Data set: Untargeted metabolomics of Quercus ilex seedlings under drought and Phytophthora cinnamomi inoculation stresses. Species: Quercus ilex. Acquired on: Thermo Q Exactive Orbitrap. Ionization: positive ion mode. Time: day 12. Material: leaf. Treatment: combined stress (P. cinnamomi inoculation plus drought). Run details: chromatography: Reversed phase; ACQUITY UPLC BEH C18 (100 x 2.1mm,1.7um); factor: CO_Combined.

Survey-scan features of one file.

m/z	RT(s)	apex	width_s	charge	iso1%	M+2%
261.045	24	1.3e6	3	-	-	-
512.886	24	1.3e6	2	-	-	-
124.014	25	1.1e7	3	1	10	-
198.940	25	9.6e6	2	1	11	15
256.015	25	8.9e6	2	1	25	31
82.014	25	8.2e6	2	1	10	-
268.947	25	7.7e6	2	-	-	-
70.979	25	7.5e6	2	-	-	-
245.941	25	7.4e6	2	1	26	18
223.989	25	7.2e6	2	1	23	31
231.926	25	6.9e6	2	-	-	-
300.974	25	6.3e6	3	1	34	37
400.938	25	6.3e6	2	-	-	-
159.050	25	6.0e6	2	1	13	20
158.972	25	5.9e6	3	-	-	-
263.952	25	5.6e6	2	-	-	-
152.009	25	5.6e6	2	1	15	-
251.160	25	5.0e6	2	-	-	-
382.927	25	4.7e6	2	-	-	-
183.963	25	4.2e6	2	-	-	-
222.978	25	4.2e6	2	-	-	-
287.959	25	4.2e6	2	-	-	-
172.988	25	4.2e6	3	-	-	-
173.066	25	4.0e6	2	-	-	-
171.991	25	3.4e6	3	-	-	-
270.945	25	3.3e6	2	1	25	61
181.002	25	3.0e6	2	-	-	-
496.908	25	2.9e6	2	-	-	-
182.902	25	2.8e6	2	-	-	-
269.948	25	2.7e6	2	-	-	-
156.050	25	2.6e6	2	-	-	-
328.969	25	2.6e6	2	1	33	42
72.081	25	2.5e6	2	-	-	-
384.925	25	2.4e6	2	-	-	-
188.040	25	2.4e6	2	-	-	-
254.932	25	1.9e6	2	-	-	-
277.968	25	1.9e6	2	-	-	-
258.928	25	1.8e6	2	-	-	-
426.901	25	1.7e6	2	-	-	-
98.975	25	1.7e6	2	-	-	-
109.005	25	1.7e6	2	-	-	-
410.923	25	1.7e6	2	-	-	-
470.912	25	1.7e6	2	-	-	-
251.010	25	1.6e6	2	-	-	-
399.906	25	1.5e6	2	-	-	-
385.926	25	1.4e6	2	-	-	-
240.917	25	1.3e6	2	-	-	-
117.946	25	8.6e6	2	-	-	-
288.955	25	5.8e6	2	1	17	21
127.034	25	4.4e6	2	-	-	-
184.959	25	3.7e6	2	-	-	-
106.963	25	3.7e6	3	-	-	-
89.107	25	3.4e6	2	-	-	-
398.905	25	3.3e6	2	-	-	-
166.986	25	3.3e6	3	-	-	-
402.935	25	3.2e6	2	-	-	-
314.953	25	2.8e6	2	-	-	-
383.929	25	2.3e6	2	-	-	-
149.953	25	2.0e6	3	-	-	-
118.035	25	2.0e6	3	-	-	-
254.942	25	1.9e6	2	-	-	-
138.991	25	1.9e6	3	-	-	-
272.952	25	1.8e6	3	-	-	-
247.903	25	1.8e6	2	-	-	-
208.989	25	1.6e6	2	-	-	-
316.951	25	1.5e6	2	-	-	-
158.963	25	1.5e6	3	-	-	-
514.885	25	1.4e6	2	-	-	-
194.973	25	1.3e6	2	-	-	-
130.086	25	7.2e6	2	-	-	-
199.107	26	5.5e6	1	-	-	-
189.159	26	6.8e6	1	-	-	-
204.957	26	2.6e6	1	-	-	-
243.093	26	1.6e6	2	-	-	-
154.979	26	1.3e6	2	-	-	-
236.904	26	1.2e7	1	1	13	26
251.030	26	1.1e7	1	-	-	-
304.892	26	1.1e7	1	-	-	-
235.056	26	7.2e6	1	-	-	-
322.863	26	6.4e6	1	-	-	-
90.976	26	6.2e6	2	-	-	-
388.853	26	4.9e6	1	-	-	-
288.918	26	4.6e6	1	-	-	-
220.930	26	3.1e6	1	-	-	-
306.889	26	3.0e6	1	-	-	-
356.905	26	1.7e6	1	-	-	-
253.028	26	1.6e6	1	-	-	-
106.950	27	1.1e7	2	-	-	-
242.925	27	8.6e6	1	-	-	-
276.871	27	7.7e6	1	-	-	-
342.860	27	6.5e6	1	-	-	-
197.101	27	6.3e6	2	1	9	-
326.886	27	4.2e6	1	-	-	-
218.042	27	2.4e6	2	-	-	-
185.042	27	1.6e6	2	-	-	-
201.016	27	1.5e6	3	-	-	-
84.911	27	1.2e6	2	-	-	-
249.045	27	1.1e7	1	1	12	15
208.972	27	1.1e7	1	-	-	-
192.998	27	9.1e6	1	-	-	-
287.013	27	7.4e6	1	-	-	-
196.878	27	2.4e6	1	-	-	-
233.050	27	1.1e7	1	-	-	-
106.049	27	9.2e6	1	-	-	-
112.895	27	5.9e6	1	-	-	-
177.024	27	4.3e6	1	-	-	-
158.922	27	2.0e6	1	-	-	-
282.087	28	5.1e6	1	-	-	-
309.058	28	4.4e6	1	-	-	-
176.116	28	4.2e6	3	-	-	-
185.032	28	2.7e6	1	-	-	-
236.149	28	2.6e6	3	-	-	-
319.100	28	2.3e6	3	-	-	-
173.014	28	1.8e6	1	-	-	-
337.171	28	1.1e7	2	1	11	-
87.055	28	8.3e6	2	-	-	-
122.081	28	7.9e6	2	-	-	-
221.042	28	6.9e6	1	-	-	-
254.123	28	5.4e6	1	-	-	-
88.039	28	4.6e6	2	-	-	-
293.084	28	4.0e6	1	-	-	-
217.089	28	3.7e6	2	-	-	-
189.094	28	3.4e6	1	-	-	-
224.112	28	3.2e6	3	-	-	-
110.071	28	2.8e6	2	-	-	-
318.129	28	2.8e6	1	-	-	-
74.023	28	2.7e6	2	-	-	-
205.010	28	2.2e6	1	-	-	-
258.144	28	2.1e6	1	-	-	-
335.073	28	2.1e6	2	-	-	-
347.118	28	1.8e6	1	-	-	-
240.107	28	1.7e6	1	-	-	-
76.039	28	1.7e6	2	-	-	-
385.091	28	1.5e6	1	-	-	-
414.045	28	1.3e6	2	-	-	-
158.092	28	1.3e6	1	-	-	-
270.118	28	9.6e6	2	-	-	-
84.044	28	9.4e6	2	-	-	-
181.070	28	8.7e6	2	-	-	-
266.123	28	7.7e6	2	-	-	-
258.110	28	5.7e6	2	-	-	-
176.103	28	5.2e6	3	-	-	-
289.102	28	4.8e6	2	-	-	-
304.150	28	4.6e6	2	-	-	-
261.058	28	4.4e6	1	-	-	-
74.060	28	4.2e6	2	-	-	-
277.031	28	4.2e6	1	-	-	-
189.036	28	4.1e6	2	-	-	-
213.096	28	3.9e6	2	-	-	-
118.061	28	3.2e6	2	-	-	-
225.015	28	3.2e6	2	-	-	-
345.138	28	3.2e6	2	-	-	-
250.164	28	3.1e6	2	-	-	-
460.165	28	2.8e6	2	-	-	-
256.102	28	2.7e6	2	-	-	-
86.060	28	2.7e6	2	-	-	-
425.105	28	1.7e6	1	-	-	-
314.108	28	1.5e6	1	-	-	-
253.092	28	1.5e6	1	-	-	-
360.149	29	1.2e7	2	-	-	-
166.053	29	1.2e7	1	-	-	-
192.086	29	9.3e6	3	-	-	-
183.086	29	8.2e6	2	-	-	-
252.107	29	8.0e6	2	-	-	-
291.107	29	7.8e6	1	-	-	-
73.028	29	7.4e6	3	-	-	-
476.160	29	7.2e6	1	-	-	-
81.033	29	7.1e6	2	-	-	-
309.129	29	6.9e6	2	-	-	-
86.031	29	6.9e6	2	-	-	-
159.065	29	6.8e6	1	-	-	-
225.108	29	6.7e6	1	-	-	-
475.176	29	5.5e6	1	-	-	-
490.175	29	5.0e6	1	-	-	-
234.097	29	4.8e6	2	-	-	-
527.157	29	4.5e6	1	-	-	-
344.155	29	4.5e6	2	-	-	-
159.076	29	4.5e6	2	-	-	-
273.097	29	4.2e6	1	-	-	-
221.113	29	4.2e6	2	-	-	-
143.081	29	4.1e6	3	-	-	-
141.066	29	3.9e6	2	-	-	-
543.131	29	3.5e6	1	-	-	-
125.059	29	3.4e6	4	-	-	-
273.063	29	3.4e6	2	-	-	-
343.123	29	3.4e6	2	-	-	-
167.034	29	3.1e6	2	-	-	-
277.102	29	3.1e6	2	-	-	-
91.039	29	3.1e6	3	-	-	-
441.100	29	2.9e6	1	-	-	-
296.097	29	2.9e6	2	-	-	-
194.102	29	2.9e6	2	-	-	-
275.123	29	2.7e6	2	-	-	-
459.182	29	2.7e6	2	-	-	-
169.049	29	2.6e6	2	-	-	-
462.181	29	2.6e6	1	-	-	-
448.165	29	2.3e6	1	-	-	-
259.092	29	2.1e6	3	-	-	-
238.092	29	2.1e6	7	-	-	-
474.181	29	2.0e6	1	-	-	-
